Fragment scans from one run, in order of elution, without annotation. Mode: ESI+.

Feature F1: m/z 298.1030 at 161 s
56.051:4 70.067:14 84.046:6 84.081:19 86.098:5 105.070:8 110.071:5 111.075:4 114.057:4 119.051:6 120.055:5 130.091:4 136.063:100 137.062:12 144.077:4 151.100:4 178.079:4 180.088:6

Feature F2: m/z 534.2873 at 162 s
70.066:16 72.082:34 84.045:25 126.055:100 138.055:21 168.067:20 169.097:15 186.077:19 186.125:13 197.091:13 198.076:19 204.086:42 214.120:48 215.103:21 232.129:36 268.166:37 314.172:18 331.197:14

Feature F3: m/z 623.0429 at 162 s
331.956:5 351.961:8 393.970:13 413.977:9 415.973:15 455.987:14 457.986:6 475.992:16 477.990:39 540.006:100 541.010:14 558.016:30

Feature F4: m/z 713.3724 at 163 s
70.067:15 126.054:38 168.067:12 186.074:11 204.087:100 213.125:37 214.131:9 283.174:10 332.181:14 367.202:9 380.701:13 419.162:13 509.271:10 513.228:10 626.799:14 627.287:9 648.653:9 711.844:19

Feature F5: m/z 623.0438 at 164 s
331.954:8 351.960:10 393.971:20 413.976:9 415.975:8 455.988:19 457.983:8 475.993:16 477.990:34 478.984:7 540.006:100 541.009:13 558.017:34

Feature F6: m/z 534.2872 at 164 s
70.066:17 72.081:31 126.055:100 127.088:18 129.105:15 138.056:18 168.066:30 169.097:16 186.124:22 197.093:20 198.077:19 204.087:53 205.091:18 214.118:21 215.101:29 232.130:21 268.167:57 269.169:17

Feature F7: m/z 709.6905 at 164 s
70.065:14 126.056:66 186.076:18 204.086:68 205.093:13 213.124:100 214.127:15 310.176:54 367.200:11 380.700:16 386.207:15 493.261:10 589.280:9 627.290:15 638.968:13 670.997:12 671.316:14 671.668:9

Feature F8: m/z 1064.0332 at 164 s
143.070:43 204.090:85 221.105:84 279.145:76 367.142:29 383.153:63 432.177:20 441.198:100 442.200:47 688.297:20 748.444:21

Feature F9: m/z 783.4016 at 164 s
126.054:89 138.053:29 144.078:32 155.085:28 168.068:30 186.075:32 199.110:34 203.106:53 204.086:78 213.124:32 283.177:45 387.194:100 388.181:32 397.209:39 581.291:50 585.292:56 682.345:50 781.873:67

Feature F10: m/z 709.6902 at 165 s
70.067:12 126.055:59 129.102:8 155.082:8 168.066:10 204.087:85 213.123:100 214.128:8 283.177:18 310.175:37 380.703:14 386.199:13 493.253:17 493.755:12 561.297:8 589.283:11 606.290:9 670.988:8

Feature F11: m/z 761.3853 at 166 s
126.053:25 140.069:12 168.068:12 204.087:72 310.181:11 329.184:21 433.192:100 434.194:15 515.262:15 541.265:14 547.236:53 548.238:16 586.242:13 642.307:20 743.356:15 744.338:21 758.337:15 759.327:22

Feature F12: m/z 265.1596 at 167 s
72.082:3 84.081:6 86.096:3 91.055:6 93.072:5 95.061:3 96.046:2 103.055:46 104.057:2 110.072:4 116.079:2 120.081:100 121.086:10 122.089:2 124.083:2 133.083:2 134.061:2 157.061:2

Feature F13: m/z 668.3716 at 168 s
70.066:7 126.054:15 144.066:8 168.067:7 189.084:7 195.120:7 203.100:11 204.087:12 286.140:8 296.164:19 346.180:7 401.210:8 480.243:8 498.254:100 499.257:15 612.287:6 622.027:21 623.035:6

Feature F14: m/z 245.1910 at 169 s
69.071:29 84.080:11 85.029:22 86.097:100 87.100:10 102.090:10 115.053:6 118.065:14 128.062:18 129.069:15 130.068:12 143.073:11 144.081:12 145.054:7 155.064:6 156.081:40 170.059:6 174.084:6

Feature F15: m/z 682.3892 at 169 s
126.057:14 141.104:39 169.098:50 217.120:15 266.150:28 298.180:17 318.165:29 337.224:17 365.220:17 377.219:11 395.229:24 438.269:12 448.255:36 449.259:12 466.266:100 467.266:29 514.290:14 611.337:17

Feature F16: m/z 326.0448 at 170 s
70.065:15 166.088:13 188.013:16 220.025:14 232.028:14 233.037:100 234.042:17 246.045:79 252.001:25 260.025:30 261.031:60 262.035:24 264.002:32 265.007:17 279.026:17 279.996:98 295.016:45 308.032:16

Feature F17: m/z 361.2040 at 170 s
70.067:14 72.081:12 84.045:11 84.082:12 86.099:24 98.098:13 116.069:9 129.103:14 136.076:11 140.068:11 152.111:11 170.083:11 182.119:12 186.112:16 200.129:100 201.127:12 218.137:11 259.042:14

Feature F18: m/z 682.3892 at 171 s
126.056:20 141.102:39 169.097:74 197.129:13 217.119:29 266.151:31 294.183:15 298.178:16 318.166:22 337.224:16 365.219:27 395.230:28 438.272:13 448.257:40 449.259:14 466.266:100 467.270:24 611.342:27

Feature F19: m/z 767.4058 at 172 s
70.069:2 126.055:5 138.054:2 168.066:3 169.132:4 204.086:8 240.138:10 241.136:3 311.224:3 314.174:3 333.161:2 339.202:5 429.199:100 430.201:21 431.199:4 436.261:2 625.317:6 626.319:2

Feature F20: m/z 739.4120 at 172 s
70.067:6 126.056:13 138.055:7 204.085:6 270.146:7 274.143:8 294.185:7 318.166:7 371.194:100 372.192:17 395.227:10 495.294:6 523.285:32 524.288:8 567.309:13 611.339:47 612.343:11 613.341:7

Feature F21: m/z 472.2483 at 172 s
70.066:42 86.097:18 102.054:23 116.070:12 129.101:11 132.105:8 136.079:8 138.058:11 155.122:10 171.079:9 181.096:10 187.074:10 209.137:8 213.090:8 229.156:100 230.116:12 230.162:15 239.149:13

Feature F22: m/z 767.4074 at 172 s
70.066:3 126.057:6 144.069:4 169.137:5 186.074:6 199.105:3 204.087:5 240.136:8 241.135:4 311.211:3 332.147:6 339.207:4 340.205:3 429.197:100 430.199:20 431.203:4 528.281:2 625.315:7

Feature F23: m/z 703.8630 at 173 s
126.055:6 171.116:7 186.074:10 189.086:27 228.096:6 244.133:5 374.201:6 509.278:5 516.252:6 556.267:6 601.292:5 618.796:100 619.296:81 619.803:24 620.301:8 644.007:8 701.304:14 702.330:6

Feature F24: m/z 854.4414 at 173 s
126.058:9 138.053:5 168.066:6 186.079:5 204.087:11 205.091:4 213.122:4 252.135:5 466.258:4 486.164:5 486.219:100 487.224:24 488.224:8 618.791:3 682.338:19 683.339:6 684.344:5 771.768:7

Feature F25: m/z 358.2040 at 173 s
70.067:51 72.081:7 84.046:59 86.097:100 87.100:14 102.056:35 110.071:14 116.071:94 129.066:19 129.102:9 136.076:8 156.078:8 170.118:32 183.111:9 197.130:32 200.130:9 215.139:68 216.142:7

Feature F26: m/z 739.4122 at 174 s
70.065:4 126.054:4 169.130:2 197.130:4 204.081:3 252.135:2 270.142:4 274.142:6 371.193:100 372.196:19 377.219:3 395.234:6 396.231:2 523.284:12 567.312:12 568.320:6 611.341:21 612.341:9

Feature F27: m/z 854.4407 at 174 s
126.054:3 138.054:2 169.133:2 186.078:2 197.132:4 204.085:3 252.130:2 270.144:4 369.213:4 370.215:2 466.268:3 486.220:100 487.224:26 488.222:4 682.339:16 683.348:7 684.345:2 836.417:2

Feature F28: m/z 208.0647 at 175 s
65.040:2 77.039:2 79.055:2 89.039:14 91.057:4 92.051:11 106.065:7 107.049:11 116.050:83 117.056:8 133.052:4 134.061:28 135.063:3 144.045:82 145.048:10 148.039:16 162.055:100 163.058:4

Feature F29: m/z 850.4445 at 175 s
126.055:3 169.099:3 197.131:3 204.087:3 230.044:11 231.047:2 266.152:4 294.182:4 337.225:4 365.220:8 389.169:2 486.220:100 487.224:21 488.225:5 682.348:10 779.392:3 848.413:2 850.432:40

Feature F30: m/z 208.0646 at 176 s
65.040:3 79.054:4 89.039:25 90.043:3 91.055:3 92.050:17 106.066:8 107.049:9 116.050:100 117.055:8 133.053:4 134.061:31 135.063:2 144.045:78 145.048:5 148.040:10 162.055:69 163.058:7

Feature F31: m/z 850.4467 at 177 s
204.088:2 213.126:2 230.043:8 266.151:6 294.179:3 337.224:5 341.229:2 365.221:9 366.218:2 389.169:2 437.091:2 462.271:4 486.220:100 487.225:16 488.223:3 682.341:8 779.386:3 848.415:2

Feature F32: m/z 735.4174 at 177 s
141.103:8 169.098:5 169.134:2 204.089:2 266.150:10 267.151:2 274.141:5 337.226:8 365.218:11 366.225:3 371.193:100 372.195:16 373.198:5 462.270:3 463.273:2 567.316:4 664.367:3 665.374:2

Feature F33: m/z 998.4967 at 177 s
189.090:11 204.087:19 395.229:13 485.198:9 486.219:58 487.223:11 611.340:97 612.343:42 630.276:29 681.330:21 779.395:10 780.392:13 782.362:60 783.361:13 792.422:11 994.483:100 995.492:77 996.492:48

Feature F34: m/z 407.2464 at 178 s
86.097:41 98.098:15 135.081:16 136.075:15 164.108:59 186.112:20 194.120:18 196.135:34 212.130:53 213.127:17 214.147:13 230.140:100 231.140:14 245.184:18 277.196:25 323.195:93 324.199:17 371.213:20

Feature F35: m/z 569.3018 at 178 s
86.097:13 132.102:7 164.106:6 186.110:6 196.135:30 210.113:6 211.107:6 215.142:6 230.127:8 245.187:14 320.126:7 323.197:100 324.198:25 335.197:6 353.206:23 354.214:9 371.217:19 389.229:11

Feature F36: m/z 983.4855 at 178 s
144.064:3 186.084:2 204.088:20 358.118:3 429.196:51 430.208:12 486.168:3 486.220:100 487.226:18 498.250:3 555.272:8 556.277:4 625.316:10 626.320:3 659.267:3 682.340:14 683.341:7 981.415:5

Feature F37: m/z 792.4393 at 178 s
126.055:6 138.054:4 201.124:4 204.088:10 226.123:7 274.140:9 294.182:14 323.174:6 371.192:100 372.194:21 373.198:5 422.240:15 423.254:9 664.367:56 665.371:19 666.380:5 667.372:4 790.338:5

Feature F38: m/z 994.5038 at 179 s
168.069:7 186.077:9 204.084:12 244.135:7 371.193:11 486.217:100 487.226:28 488.233:6 509.267:15 510.277:9 568.322:7 583.122:6 611.352:20 630.273:11 723.369:7 779.394:38 780.397:24 782.372:12

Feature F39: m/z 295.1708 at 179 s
79.055:3 84.083:4 86.097:8 91.055:60 92.058:6 107.051:3 110.072:3 118.068:5 119.050:31 120.053:3 120.079:4 121.068:6 124.074:4 134.103:4 136.076:100 137.079:13 144.082:3 162.041:3

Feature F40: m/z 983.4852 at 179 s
204.086:6 310.177:3 314.168:3 366.138:4 371.197:3 429.198:33 430.201:9 486.219:100 487.235:8 488.223:5 498.253:10 555.289:4 595.312:3 625.321:6 682.342:12 683.362:4 783.386:3 981.406:7

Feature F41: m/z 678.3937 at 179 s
70.066:2 126.056:3 141.101:7 169.098:15 195.114:4 217.118:17 266.150:21 267.159:2 294.180:5 314.172:100 315.173:14 316.180:2 337.221:13 365.219:16 366.223:4 462.271:3 486.219:2 607.342:5

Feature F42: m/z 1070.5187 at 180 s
202.139:3 204.086:6 221.102:3 358.137:3 366.148:5 371.151:3 371.197:3 390.165:3 486.218:100 487.224:16 488.238:5 585.275:5 587.711:3 682.338:18 683.348:8 715.271:4 880.430:7

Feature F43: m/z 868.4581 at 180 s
126.053:5 186.076:5 204.090:11 245.187:7 246.187:5 314.171:21 315.174:5 355.167:3 371.192:100 372.199:18 456.212:7 498.255:8 555.276:6 567.317:17 568.300:5 622.023:4 865.389:4 868.448:32

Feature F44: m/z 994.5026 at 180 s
186.077:11 204.087:39 366.142:13 371.194:100 372.201:22 486.222:96 487.225:34 509.269:19 567.320:20 611.336:19 624.296:12 626.313:11 627.318:17 630.277:26 664.359:20 779.394:42 780.385:16 782.369:13

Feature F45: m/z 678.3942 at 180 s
70.066:3 141.103:10 169.097:16 195.114:4 217.119:19 218.123:3 266.151:21 267.151:4 294.182:9 314.171:100 315.174:15 337.223:13 338.231:4 365.218:19 462.275:5 466.263:5 486.217:4 607.345:5

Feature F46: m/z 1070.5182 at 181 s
168.065:5 204.089:11 206.096:5 371.188:7 389.165:6 486.219:100 487.218:23 488.230:4 573.251:5 585.287:13 610.293:5 636.265:4 682.345:12 683.352:4 702.272:5 703.294:4 1066.500:9

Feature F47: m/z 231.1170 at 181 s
91.056:4 103.054:4 117.058:5 118.066:9 120.082:6 130.065:36 131.047:5 132.080:5 143.074:100 144.078:15 156.079:9 157.088:11 158.097:41 167.075:22 168.081:27 169.084:4 212.040:8 213.040:4

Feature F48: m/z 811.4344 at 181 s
115.087:3 116.074:3 168.065:5 204.084:7 215.140:4 217.119:6 302.131:3 310.177:4 314.173:100 315.174:21 341.189:4 355.160:4 399.187:5 399.225:3 486.220:5 498.257:11 510.293:14 626.302:4

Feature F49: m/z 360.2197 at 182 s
70.066:35 72.080:23 84.045:39 84.081:21 86.097:100 102.056:53 110.073:18 113.076:8 116.070:9 120.082:21 132.083:8 159.094:10 170.059:19 173.084:10 183.113:21 197.130:22 201.123:10 215.139:26

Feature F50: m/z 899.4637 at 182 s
204.086:21 215.142:10 294.184:11 314.173:100 315.175:17 371.155:13 395.240:8 399.227:36 465.205:9 483.217:12 500.277:8 501.229:19 510.295:39 511.296:14 585.293:18 755.380:11 756.396:8 897.439:33

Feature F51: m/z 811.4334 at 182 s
126.053:5 136.076:4 186.076:12 197.128:4 199.112:4 204.088:8 288.119:4 302.124:5 314.171:100 315.173:26 381.185:5 486.231:4 498.256:10 499.258:5 500.270:7 510.286:9 511.302:4 595.296:4

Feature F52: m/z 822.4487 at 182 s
126.055:20 168.066:17 186.080:17 195.112:13 204.085:23 217.119:16 274.099:13 294.184:13 314.172:100 315.167:19 366.148:12 414.192:12 424.222:15 509.275:24 510.268:12 607.344:25 608.349:17 691.336:15

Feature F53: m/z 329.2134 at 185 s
70.066:32 72.082:8 83.050:7 84.081:11 86.098:23 96.082:4 101.059:8 110.072:14 120.083:24 136.075:6 147.044:3 161.110:4 166.031:4 166.051:5 169.079:5 170.118:100 171.118:4 184.047:5

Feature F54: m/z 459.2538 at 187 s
70.066:22 74.061:8 86.097:53 101.073:12 102.055:13 116.071:41 129.102:14 137.076:9 140.071:36 168.063:9 176.107:10 185.094:16 201.128:10 203.102:100 204.105:9 206.118:8 229.157:10 231.099:59

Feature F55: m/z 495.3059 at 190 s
70.065:20 100.076:17 112.112:33 129.140:20 155.119:28 213.091:13 225.092:24 271.096:13 350.174:22 421.218:28 422.213:16 452.260:29 453.259:13 466.269:100 467.274:31 478.271:46 479.275:15 493.277:14

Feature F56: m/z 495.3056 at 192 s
70.068:19 84.082:37 98.096:24 100.076:37 112.111:32 113.073:26 129.137:20 155.118:64 225.090:66 229.204:19 271.099:28 421.213:69 452.253:40 453.255:19 466.270:100 467.273:45 478.271:66 479.276:40

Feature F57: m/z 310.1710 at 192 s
86.097:3 91.055:10 92.059:2 119.050:27 147.044:27 151.040:2 157.039:7 162.032:2 164.046:6 167.071:38 175.040:63 176.043:6 179.071:4 207.067:41 208.070:6 236.069:6 251.091:100 252.093:12

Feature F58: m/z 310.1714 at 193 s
91.055:17 115.054:5 119.049:40 136.053:5 147.045:40 148.049:7 157.041:7 164.047:9 167.071:14 175.039:87 176.044:8 179.071:11 207.066:61 208.034:5 208.068:7 235.061:8 251.092:100 252.096:13

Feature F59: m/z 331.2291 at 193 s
70.066:11 72.082:61 73.083:9 83.050:8 86.097:27 91.055:34 101.063:20 110.072:11 119.050:27 120.081:26 136.076:100 137.080:8 144.079:8 154.123:45 171.149:10 172.133:55 173.137:8 287.176:8

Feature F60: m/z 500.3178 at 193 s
70.066:6 86.098:6 120.082:8 126.056:8 129.104:13 143.116:10 157.132:5 169.100:5 169.133:5 187.146:53 188.143:8 197.129:11 199.108:5 215.140:100 216.142:17 229.156:6 244.126:6 286.172:16

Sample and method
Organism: Homo sapiens
Acquired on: maXis
This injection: material: feces; clinical group: ulcerative colitis
Dataset: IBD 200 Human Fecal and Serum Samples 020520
